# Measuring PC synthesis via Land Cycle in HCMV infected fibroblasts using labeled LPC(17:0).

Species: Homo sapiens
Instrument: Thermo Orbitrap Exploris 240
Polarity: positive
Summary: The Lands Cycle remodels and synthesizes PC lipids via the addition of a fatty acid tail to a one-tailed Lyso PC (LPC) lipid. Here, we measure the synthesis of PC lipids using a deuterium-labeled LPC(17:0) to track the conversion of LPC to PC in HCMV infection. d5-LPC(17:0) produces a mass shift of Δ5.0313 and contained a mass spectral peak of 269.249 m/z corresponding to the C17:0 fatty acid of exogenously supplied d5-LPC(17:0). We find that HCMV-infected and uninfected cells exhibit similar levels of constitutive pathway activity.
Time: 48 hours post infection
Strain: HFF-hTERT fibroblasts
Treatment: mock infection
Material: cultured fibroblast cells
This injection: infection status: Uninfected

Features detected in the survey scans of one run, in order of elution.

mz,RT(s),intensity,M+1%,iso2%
1446.9473,615,7.8e4,84,-
1402.9833,615,7.2e4,-,-
1423.9611,617,2.0e5,94,45
1445.9432,617,9.4e4,-,-
1419.0058,618,3.3e5,94,-
731.6162,621,4.0e5,48,12
782.7599,621,3.3e5,57,17
663.6291,621,2.9e5,47,-
796.7389,621,2.7e5,51,15
703.6213,621,2.6e5,47,14
698.6660,621,2.3e5,57,11
768.7076,621,1.7e5,62,20
537.4875,621,6.3e4,47,-
752.7492,622,9.9e4,38,-
1445.0212,623,1.7e5,105,-
724.6818,623,8.0e4,-,-
708.7234,623,6.3e4,-,-
1449.9767,623,1.0e5,95,-
890.8398,627,8.8e4,90,-
479.5187,628,2.7e5,35,-
501.5007,628,1.6e5,37,-
496.5452,628,1.1e5,38,-
1204.3331,629,3.5e5,61,36
1202.3339,629,2.8e5,99,-
1471.0367,629,1.0e5,-,-
812.6551,632,2.2e5,58,19
897.7511,632,1.3e5,34,-
655.5662,632,7.4e4,-,-
795.6296,632,6.8e4,-,-
896.7469,634,1.2e5,-,-
1472.0410,634,8.3e4,-,-
1451.9925,636,1.5e5,88,54
848.7701,636,1.1e5,53,-
1473.9742,636,7.2e4,116,92
1447.0368,637,3.2e5,90,46
764.6766,637,9.3e4,57,-
681.5817,637,6.9e4,47,-
1430.0111,637,6.8e4,99,45
632.6342,639,6.6e4,-,-
660.5697,640,1.7e5,60,33
744.6634,640,1.3e5,50,25
665.5248,640,8.1e4,40,33
824.7709,641,7.6e4,-,-
874.7859,642,7.1e4,-,-
790.6920,643,6.9e4,-,-
1473.0515,645,7.8e4,85,-
546.3597,645,6.4e4,-,-
1277.3546,647,2.2e5,108,74
1276.3531,647,1.7e5,-,-
736.7542,647,6.6e4,-,-
731.6526,648,7.0e4,54,-
754.6922,649,6.7e5,48,17
838.7859,649,4.3e5,53,19
759.6475,649,1.5e5,51,14
726.6967,649,8.1e4,49,-
824.7702,650,1.5e5,48,-
740.6767,651,1.3e5,48,13
766.6921,657,2.9e5,52,-
850.7858,657,2.3e5,53,16
892.7385,657,1.8e5,54,-
771.6476,657,9.7e4,52,-
976.8317,657,8.8e4,85,-
507.5498,659,1.0e5,37,-
529.5318,659,6.8e4,49,-
1475.0664,659,7.0e4,95,55
862.7859,662,9.2e4,-,-
863.7892,662,8.3e4,-,-
792.7077,663,4.9e5,52,14
876.8015,663,3.9e5,68,21
1350.3718,663,1.5e5,117,-
797.6631,663,1.4e5,57,-
903.8204,668,2.1e5,-,-
888.8018,668,8.9e4,-,-
818.7233,669,4.1e5,63,-
823.6789,669,1.3e5,-,-
864.8012,669,1.1e5,61,-
780.7078,670,1.3e5,59,-
902.8171,673,3.4e5,-,-
824.6821,673,7.2e4,41,-
964.8351,673,1.4e5,79,25
978.8480,674,6.7e5,78,30
899.7096,674,3.5e5,63,21
904.8243,674,7.4e4,-,-
936.8017,675,9.3e4,50,-
915.6832,675,8.0e4,-,-
782.7234,676,3.3e5,60,16
866.8172,676,1.8e5,68,21
787.6786,676,7.1e4,56,-
811.6789,676,6.3e4,60,-
950.7953,677,4.0e5,75,24
922.7651,677,2.7e5,67,22
806.7232,677,2.1e5,66,-
890.8168,677,2.0e5,58,25
907.7287,677,1.6e5,79,37
838.7859,677,1.1e5,69,-
885.6729,678,4.9e5,67,24
768.7078,678,4.1e5,52,17
852.8015,678,3.9e5,60,18
863.6913,678,3.2e5,62,22
844.7390,678,2.4e5,59,-
